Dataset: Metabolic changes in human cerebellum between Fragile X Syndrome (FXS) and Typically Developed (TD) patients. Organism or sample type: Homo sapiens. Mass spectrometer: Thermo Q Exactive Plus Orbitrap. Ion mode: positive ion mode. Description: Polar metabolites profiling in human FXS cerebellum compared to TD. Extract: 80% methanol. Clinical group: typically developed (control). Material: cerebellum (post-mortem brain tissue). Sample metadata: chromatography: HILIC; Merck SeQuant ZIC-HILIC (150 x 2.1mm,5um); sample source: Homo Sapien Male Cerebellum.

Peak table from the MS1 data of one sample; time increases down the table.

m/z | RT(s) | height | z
133.097 | 153 | 3.9e4 | -
124.076 | 153 | 3.8e4 | -
157.097 | 153 | 3.7e4 | -
231.134 | 153 | 3.3e4 | -
328.296 | 153 | 3.3e4 | -
201.123 | 153 | 2.5e4 | -
112.100 | 153 | 2.5e4 | -
640.587 | 153 | 2.2e4 | -
622.443 | 153 | 2.2e4 | -
126.066 | 153 | 2.1e4 | -
296.214 | 154 | 7.0e4 | 2
215.094 | 154 | 4.5e4 | -
134.081 | 154 | 3.6e4 | -
142.098 | 154 | 3.5e4 | -
143.118 | 154 | 3.2e4 | -
206.067 | 154 | 2.8e4 | -
121.040 | 154 | 2.7e4 | -
219.080 | 154 | 2.4e4 | -
140.082 | 154 | 2.2e4 | -
400.305 | 154 | 1.8e4 | -
137.071 | 155 | 2.9e4 | -
200.013 | 155 | 2.5e4 | -
235.111 | 155 | 2.5e4 | -
239.106 | 157 | 5.4e4 | -
125.082 | 157 | 3.4e4 | -
227.106 | 157 | 3.4e4 | -
122.086 | 157 | 3.0e4 | -
392.287 | 157 | 2.6e4 | -
130.106 | 157 | 2.5e4 | -
304.300 | 157 | 2.3e4 | -
156.077 | 157 | 2.2e4 | -
212.105 | 158 | 7.7e4 | -
314.181 | 158 | 5.6e4 | -
176.092 | 158 | 3.5e4 | -
193.122 | 158 | 2.1e4 | -
152.071 | 160 | 1.9e5 | -
260.186 | 160 | 9.7e4 | -
138.091 | 161 | 4.2e4 | -
100.040 | 161 | 2.0e4 | -
138.055 | 161 | 1.9e4 | -
162.058 | 163 | 2.6e5 | -
137.046 | 163 | 2.7e4 | -
155.107 | 163 | 2.1e4 | -
200.165 | 164 | 2.6e4 | -
294.227 | 164 | 2.5e4 | -
179.126 | 164 | 2.2e4 | -
258.170 | 164 | 1.7e4 | -
168.123 | 167 | 9.7e4 | -
134.081 | 167 | 3.8e4 | -
89.073 | 167 | 3.1e4 | -
685.203 | 167 | 2.9e4 | -
169.097 | 167 | 2.8e4 | -
209.069 | 167 | 2.3e4 | -
133.101 | 167 | 2.2e4 | -
196.154 | 167 | 1.9e4 | -
215.154 | 169 | 1.1e5 | -
171.186 | 169 | 1.0e5 | -
144.927 | 169 | 4.9e4 | -
222.079 | 169 | 3.5e4 | -
160.901 | 169 | 2.9e4 | -
881.835 | 169 | 2.8e4 | -
164.107 | 169 | 2.5e4 | -
297.242 | 169 | 2.3e4 | -
138.066 | 169 | 2.2e4 | -
437.345 | 169 | 2.0e4 | -
89.060 | 170 | 4.9e4 | -
133.086 | 170 | 2.9e4 | -
206.083 | 170 | 2.8e4 | -
181.072 | 173 | 4.3e4 | -
468.389 | 173 | 3.5e4 | -
219.174 | 173 | 2.8e4 | -
212.081 | 173 | 2.8e4 | -
183.113 | 173 | 2.5e4 | -
151.087 | 173 | 2.3e4 | -
832.239 | 173 | 2.2e4 | -
825.772 | 173 | 1.9e4 | -
206.139 | 175 | 2.3e5 | -
286.144 | 175 | 5.5e4 | -
287.081 | 175 | 3.1e4 | -
93.041 | 175 | 3.0e4 | -
150.091 | 175 | 2.5e4 | -
180.159 | 175 | 2.4e4 | -
308.280 | 176 | 2.1e4 | -
174.058 | 177 | 9.5e4 | -
221.017 | 177 | 5.2e4 | -
129.066 | 177 | 3.8e4 | -
97.085 | 177 | 3.5e4 | -
395.108 | 177 | 2.7e4 | -
171.142 | 177 | 2.3e4 | -
83.061 | 179 | 3.5e5 | -
152.107 | 179 | 2.0e4 | -
118.069 | 180 | 1.0e5 | -
143.082 | 180 | 9.5e4 | -
296.044 | 180 | 6.8e4 | -
400.069 | 180 | 6.1e4 | -
262.088 | 180 | 4.2e4 | -
223.015 | 180 | 3.6e4 | -
171.100 | 180 | 3.4e4 | -
536.165 | 180 | 2.9e4 | -
359.024 | 180 | 2.8e4 | -
